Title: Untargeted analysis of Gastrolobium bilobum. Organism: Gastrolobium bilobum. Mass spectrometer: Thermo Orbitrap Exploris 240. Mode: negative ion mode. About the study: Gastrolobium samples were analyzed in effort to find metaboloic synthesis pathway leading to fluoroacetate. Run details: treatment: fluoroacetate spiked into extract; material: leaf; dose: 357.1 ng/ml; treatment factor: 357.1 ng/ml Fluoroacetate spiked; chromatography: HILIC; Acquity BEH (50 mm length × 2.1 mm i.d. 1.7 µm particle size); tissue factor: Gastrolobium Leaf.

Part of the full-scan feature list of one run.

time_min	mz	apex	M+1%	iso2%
0.23	141.0921	1.6e5	-	-
0.23	455.1901	1.0e5	-	-
0.23	159.0662	8.0e4	-	-
0.23	155.8657	5.9e4	-	-
0.23	441.1216	5.8e4	-	-
0.23	390.2136	5.7e4	-	-
0.23	426.1746	4.8e4	-	-
0.23	372.1663	4.6e4	-	-
0.23	404.1928	3.2e5	19	-
0.23	171.1026	2.4e5	-	-
0.23	274.0932	2.2e5	-	-
0.23	327.2178	2.0e5	20	-
0.23	306.1195	1.9e5	-	-
0.23	256.1919	1.6e5	-	-
0.23	287.2228	1.4e5	-	-
0.23	474.2344	1.0e5	-	-
0.23	213.8796	9.0e4	-	-
0.23	291.1240	8.7e4	-	-
0.23	363.1790	7.3e4	-	-
0.23	316.1402	5.8e4	-	-
0.23	392.1560	5.6e4	-	-
0.23	194.9886	4.4e4	-	-
0.23	417.1963	4.4e4	-	-
0.23	256.1554	4.1e5	17	-
0.23	329.1608	2.3e5	23	-
0.23	297.1346	1.7e5	-	-
0.23	183.0662	7.3e4	-	-
0.23	282.1711	6.1e4	-	-
0.24	221.0819	3.9e5	-	-
0.24	251.1270	1.1e5	-	-
0.24	207.9185	9.2e4	-	-
0.24	336.9990	4.5e5	-	-
0.24	342.1014	2.6e5	29	-
0.24	315.1814	2.2e5	-	-
0.24	169.8340	1.3e5	-	-
0.24	280.1497	1.1e5	-	-
0.24	359.0988	9.3e4	-	-
0.24	416.1925	8.1e4	-	-
0.24	361.0757	7.2e4	-	-
0.24	306.1348	7.2e4	-	-
0.24	326.1376	7.1e4	-	-
0.24	212.0565	6.6e4	-	-
0.24	613.3064	6.6e4	-	-
0.24	231.9921	6.5e4	-	-
0.24	129.0193	4.9e5	-	-
0.24	278.1531	3.9e5	-	-
0.24	310.1636	2.4e5	-	-
0.24	336.9195	2.1e5	-	-
0.24	167.0020	2.1e5	-	-
0.24	166.8969	2.0e5	-	-
0.24	338.9165	1.8e5	-	-
0.24	327.1811	1.4e5	-	-
0.24	303.1604	1.4e5	-	-
0.24	159.1026	1.2e5	-	-
0.24	99.0088	7.6e4	-	-
0.24	292.1039	6.8e4	-	-
0.24	276.1605	6.6e4	-	-
0.24	272.9346	6.5e4	-	-
0.24	197.9631	6.0e4	-	-
0.24	536.9853	5.0e4	-	-
0.24	345.0829	4.3e4	-	-
0.24	213.0153	4.3e4	-	-
0.24	323.1824	5.4e5	-	-
0.24	255.8222	2.5e5	-	-
0.24	257.8192	2.4e5	-	-
0.24	272.1868	2.3e5	-	-
0.24	313.1657	1.9e5	-	-
0.24	296.1636	1.6e5	-	-
0.24	253.1082	1.5e5	-	-
0.24	167.8367	1.1e5	-	-
0.24	259.8162	8.9e4	-	-
0.24	353.2157	8.6e4	-	-
0.24	171.8315	7.2e4	-	-
0.24	318.2034	6.9e4	-	-
0.24	385.2594	6.4e4	-	-
0.24	262.0682	4.9e4	-	-
0.24	201.8021	4.9e4	-	-
0.25	300.9215	4.2e5	-	-
0.25	237.1111	1.1e5	-	-
0.25	315.0539	1.0e5	-	-
0.25	196.0252	8.6e4	-	-
0.25	210.8472	6.9e4	-	-
0.25	291.1563	4.5e5	-	-
0.25	224.8035	3.3e5	-	-
0.25	208.8502	3.2e5	-	-
0.25	226.8013	2.8e5	-	-
0.25	206.8524	2.7e5	-	-
0.25	316.7392	2.2e5	-	-
0.25	290.0884	1.7e5	-	-
0.25	264.1374	1.5e5	-	-
0.25	286.0514	1.1e5	-	-
0.25	410.1622	8.1e4	-	-
0.25	409.2233	5.9e4	-	-
0.25	386.2293	5.7e4	-	-
0.25	335.1829	5.4e4	-	-
0.25	197.8079	4.6e5	-	-
0.25	329.2333	3.5e5	26	-
0.25	195.8109	3.4e5	-	-
0.25	199.8050	2.4e5	-	-
0.25	241.1063	2.0e5	-	-
0.25	330.0413	1.5e5	-	-
0.25	273.0435	1.5e5	-	-
0.25	314.0463	1.4e5	-	-
0.25	345.1920	1.4e5	-	-
0.25	285.1706	1.4e5	-	-
0.25	335.1501	1.3e5	-	-
0.25	117.0417	1.2e5	-	-
0.25	297.1701	1.1e5	-	-
0.25	371.2440	9.7e4	-	-
0.25	319.0489	8.5e4	-	-
0.25	258.0961	7.8e4	-	-
0.25	328.0616	6.0e4	-	-
0.25	273.1708	2.6e5	-	-
0.25	127.1129	2.0e5	-	-
0.25	468.0772	1.7e5	-	-
0.25	443.1374	1.6e5	-	-
0.25	272.9989	1.6e5	-	-
0.25	365.1951	1.4e5	-	-
0.25	271.0010	1.4e5	-	-
0.25	470.0746	1.2e5	-	-
0.25	240.1606	1.1e5	-	-
0.25	357.2285	1.1e5	-	-
0.25	353.1607	9.3e4	-	-
0.25	428.1904	8.4e4	-	-
0.25	252.7999	8.0e4	-	-
0.25	504.0542	7.9e4	-	-
0.25	381.1919	7.7e4	-	-
0.25	213.0404	6.0e4	-	-
0.25	432.2793	5.8e4	-	-
0.26	457.2056	3.6e5	-	-
0.26	293.1395	3.1e5	-	-
0.26	168.9635	2.3e5	-	-
0.26	283.1104	1.9e5	-	-
0.26	271.1552	1.3e5	-	-
0.26	285.1343	1.0e5	-	-
0.26	226.1453	8.3e4	-	-
0.26	234.1096	8.1e4	-	-
0.26	191.0562	7.6e4	-	-
0.26	256.1126	4.5e5	-	-
0.26	189.0768	3.6e5	-	-
0.26	426.1356	1.9e5	-	-
0.26	431.2287	1.4e5	-	-
0.26	273.1344	9.6e4	-	-
0.26	271.0823	8.1e4	-	-
0.26	315.2178	7.9e4	-	-
0.26	392.1930	7.4e4	-	-
0.26	289.1658	6.9e4	-	-
0.26	383.2060	6.3e4	-	-
0.26	207.1391	5.9e4	-	-
0.26	175.9813	4.7e4	-	-
0.26	315.1813	4.5e5	-	-
0.26	361.2233	4.0e5	20	-
0.26	270.0200	2.7e5	-	-
0.26	301.1656	2.4e5	-	-
0.26	339.1452	2.3e5	-	-
0.26	275.1500	2.2e5	-	-
0.26	279.1602	2.1e5	-	-
0.26	225.1131	1.6e5	-	-
0.26	328.0255	1.5e5	-	-
0.26	357.1923	1.3e5	-	-
0.26	177.0404	1.2e5	-	-
0.26	367.1764	1.1e5	-	-
0.26	364.1615	9.8e4	-	-
0.26	299.1135	7.1e4	-	-
0.26	259.1188	5.1e4	-	-
0.26	325.1295	5.5e5	21	-
0.26	287.0225	4.7e5	-	-
0.26	429.1215	4.7e5	-	-
0.26	245.0965	4.7e5	-	-
0.26	179.0350	4.3e5	14	-
0.26	257.1395	3.6e5	17	-
0.26	272.0753	3.3e5	-	-
0.26	143.1077	2.5e5	-	-
0.26	371.1713	2.1e5	-	-
0.26	125.0972	2.0e5	-	-
0.26	304.0126	1.9e5	-	-
0.26	241.1445	1.7e5	-	-
0.26	291.2002	1.5e5	-	-
0.26	223.0743	1.3e5	-	-
0.26	245.0563	1.2e5	-	-
0.26	288.0491	1.0e5	-	-
0.26	271.0590	1.0e5	-	-
0.26	244.9854	7.9e4	-	-
0.26	154.9987	7.6e4	-	-
0.26	327.1450	6.8e4	-	-
0.26	313.1300	4.6e4	-	-
0.27	235.9967	5.4e5	-	-
0.27	276.9935	2.4e5	-	-
0.27	277.1844	2.3e5	-	-
0.27	243.1238	2.3e5	-	-
0.27	227.1290	2.0e5	-	-
0.27	213.1133	1.9e5	-	-
0.27	200.1291	1.8e5	-	-
0.27	351.0871	1.7e5	-	-
0.27	165.0191	1.6e5	-	-
0.27	237.9938	1.6e5	-	-
0.27	297.0982	1.5e5	-	-
0.27	239.1288	1.5e5	-	-
0.27	213.0769	1.4e5	-	-
0.27	283.1552	8.7e4	-	-
0.27	271.1188	6.0e4	-	-
0.27	338.1457	5.9e4	-	-
0.27	285.0978	5.1e4	-	-
0.27	438.1770	4.6e5	-	-
0.27	251.9795	4.2e5	-	-
0.27	137.0245	3.8e5	-	-
0.27	261.1342	2.9e5	-	-
0.27	169.0143	2.5e5	-	-
0.27	199.0975	2.4e5	-	-
0.27	117.0193	1.8e5	-	-
0.27	283.0823	1.4e5	-	-
0.27	229.1080	1.3e5	-	-
0.27	324.1301	1.3e5	-	-
0.27	229.0717	1.1e5	-	-
0.27	115.0036	1.1e5	-	-
0.27	99.0088	1.0e5	-	-
0.27	241.0709	9.7e4	-	-
0.27	287.1862	9.5e4	-	-
0.27	259.1549	8.1e4	-	-
0.27	199.0612	6.7e4	-	-
0.27	196.0615	4.6e5	-	-
0.27	211.1340	4.5e5	-	-
0.27	369.1214	4.0e5	-	-
0.27	338.1570	3.4e5	-	-
0.27	291.1052	3.3e5	-	-
0.27	321.1667	1.6e5	-	-
0.27	293.1022	1.6e5	-	-
0.27	363.9733	5.0e4	-	-
0.27	294.0470	5.3e5	-	-
0.27	382.1291	4.4e5	-	-
0.27	269.1312	3.3e5	-	-
0.27	68.0142	4.7e4	-	-
0.28	219.0146	3.0e5	-	-
0.28	399.1330	2.7e5	-	-
0.28	366.8571	1.1e5	-	-
0.28	152.0353	5.5e4	-	-
0.28	241.0120	5.4e5	-	-
0.28	212.8847	4.5e5	-	-
0.28	279.0106	4.4e5	-	-
0.28	239.9037	2.7e5	-	-
0.28	278.0680	2.6e5	-	-
0.28	240.9022	2.1e5	-	-
0.28	155.8742	2.1e5	-	-
0.28	195.9060	2.1e5	-	-
0.28	205.0352	1.8e5	-	-
0.28	143.8652	1.7e5	-	-
0.28	369.0251	1.7e5	-	-
0.28	243.0092	1.6e5	-	-
0.28	261.0779	1.5e5	-	-
0.28	277.1228	1.4e5	-	-
0.28	142.9987	1.3e5	-	-
0.28	280.1261	1.3e5	-	-
0.28	157.8720	9.5e4	-	-
0.28	242.8992	9.0e4	-	-
0.28	256.0862	7.8e4	-	-
0.28	287.0021	7.6e4	-	-
0.28	213.9167	7.3e4	-	-
0.28	159.8868	7.1e4	-	-
0.28	356.0110	7.1e4	-	-
0.28	308.0922	5.4e4	-	-
0.28	208.9860	5.1e4	-	-
0.28	79.9579	4.8e4	-	-
0.28	190.9228	4.5e4	-	-
0.28	145.9418	4.5e4	-	-
0.28	136.8631	3.8e5	-	-
0.28	185.8657	3.6e5	-	-
0.28	224.9088	3.2e5	-	-
0.28	168.8871	2.3e5	-	-
0.28	339.0206	1.6e5	-	-
0.28	240.0361	1.3e5	-	-
0.28	189.9316	1.3e5	-	-
0.28	188.8947	1.1e5	-	-
0.28	432.1877	1.1e5	-	-
0.28	199.0070	1.0e5	-	-
0.28	435.1879	1.0e5	-	-
0.28	170.8842	9.3e4	-	-
0.28	138.8601	8.5e4	-	-
0.28	161.8845	7.9e4	-	-
0.28	345.9822	6.9e4	-	-
0.28	292.8962	6.3e4	-	-
0.28	226.8011	5.2e4	-	-
0.28	247.8924	4.9e4	-	-
0.28	245.8948	2.6e5	-	-
0.28	197.8897	2.5e5	-	-
0.28	141.8681	2.1e5	-	-
0.28	265.8772	9.2e4	-	-
0.28	277.0517	5.0e4	-	-
0.29	326.0730	5.0e5	14	-
0.29	377.0702	1.5e5	-	-
0.29	213.8833	1.3e5	-	-
0.29	170.8709	9.6e4	-	-
0.29	159.8787	7.6e4	-	-
0.29	210.8673	7.5e4	-	-
0.29	291.0472	7.2e4	-	-
0.29	341.8356	5.7e4	-	-
0.29	164.8361	2.9e5	-	-
0.29	82.9541	2.7e5	-	-
0.29	339.8382	1.4e5	-	-
0.29	102.9488	1.1e5	-	-
0.29	84.9512	1.1e5	-	-
0.29	346.1144	5.1e4	-	-
0.29	576.3024	5.0e4	-	-
0.29	194.9243	4.8e4	-	-
0.29	216.0877	1.5e5	-	-
0.29	336.8589	8.9e4	-	-
0.29	167.9317	8.8e4	-	-
0.29	158.8467	4.9e4	-	-
0.29	153.9000	4.4e4	-	-
0.29	386.8413	9.3e4	-	-
0.29	235.0571	8.4e4	-	-
0.29	329.1243	5.7e4	-	-
0.30	559.3124	5.5e4	-	-
0.30	180.8996	1.4e5	-	-
0.30	165.0225	8.3e4	-	-
0.30	248.8871	4.5e4	-	-
0.30	340.8369	4.7e4	-	-
0.30	71.0138	1.4e5	-	-
0.30	274.8902	5.5e4	-	-
0.30	182.8967	5.1e4	-	-
0.30	233.9365	1.1e5	-	-
0.30	237.0768	8.1e4	-	-
0.30	315.8334	4.8e4	-	-
0.31	199.9814	1.0e5	-	-
0.31	174.9262	5.4e4	-	-
0.31	177.9031	6.4e4	-	-
0.31	214.9289	4.7e4	-	-
0.31	258.9159	1.6e5	-	-
0.31	227.0596	4.9e4	-	-
0.31	256.0409	4.6e4	-	-
0.32	101.9338	1.8e5	-	-
0.32	394.0562	1.0e5	-	-
0.32	99.9258	8.0e4	-	-
0.32	153.8686	7.0e4	-	-
0.32	101.9414	5.5e4	-	-
0.32	203.9368	4.8e4	-	-
0.32	102.9319	4.8e4	-	-
0.32	285.9086	4.4e4	-	-
0.32	289.1041	3.3e5	12	-
0.32	116.9285	2.2e5	-	-
0.32	343.2127	1.2e5	-	-
0.32	287.0226	1.1e5	-	-
0.32	262.0852	7.0e4	-	-
0.32	201.0769	6.1e4	-	-
0.32	340.1014	4.9e4	-	-
0.32	134.8946	1.8e5	-	-
0.32	194.9058	1.5e5	-	-
0.32	142.9290	8.3e4	-	-
0.32	163.8974	7.7e4	-	-
0.32	171.9469	7.7e4	-	-
0.32	115.9207	7.4e4	-	-
0.32	452.2138	6.1e4	-	-
0.32	326.9034	5.7e4	-	-
0.32	215.8768	4.9e4	-	-
0.32	272.1141	4.6e4	-	-
0.32	325.8623	4.5e4	-	-
0.32	173.9262	4.2e5	-	-
0.32	188.9419	7.6e4	-	-
0.32	136.8917	6.5e4	-	-
0.32	118.9242	6.1e4	-	-
0.32	247.9601	5.4e4	-	-
0.33	219.0510	2.4e5	-	-
0.33	145.9236	1.9e5	15	-
0.33	197.9632	1.6e5	-	-
0.33	236.0411	1.1e5	-	-
0.33	184.0616	7.7e4	-	-
0.33	98.9392	7.0e4	-	-
0.33	209.0222	8.8e4	-	-
0.33	293.1763	5.8e4	-	-
0.33	187.0249	4.6e4	-	-
0.33	187.9418	5.6e5	-	-
0.33	237.0616	1.1e5	-	-
0.34	229.9372	3.0e5	-	-
0.34	157.0506	2.5e5	12	-
0.34	129.9364	1.9e5	-	-
0.34	254.0518	8.5e4	-	-
0.34	227.0329	8.2e4	-	-
0.34	196.0099	7.5e4	-	-
0.34	335.8911	6.5e4	-	-
0.34	383.1898	4.5e4	-	-
0.34	325.1844	1.6e5	23	-
0.34	213.8792	1.3e5	-	-
0.34	247.0071	1.1e5	-	-
0.34	258.9915	7.6e4	-	-
0.34	287.0021	5.9e4	-	-
0.34	171.0122	5.4e4	-	-
0.34	119.9470	5.9e4	-	-
0.34	311.1687	2.1e5	19	-
0.34	289.0719	1.9e5	21	-
0.34	117.0557	1.1e5	-	-
0.34	335.0773	1.0e5	-	-
0.34	181.0143	9.6e4	-	-
0.34	273.8913	5.9e4	-	-
0.34	339.2001	5.0e4	-	-
0.34	382.1352	4.4e4	-	-
0.35	241.9889	4.6e4	-	-
0.35	309.1192	4.1e5	14	-
0.35	299.0903	1.5e5	-	-
0.35	352.0674	1.2e5	-	-
0.35	377.1067	1.1e5	-	-
0.35	244.0439	5.9e4	-	-
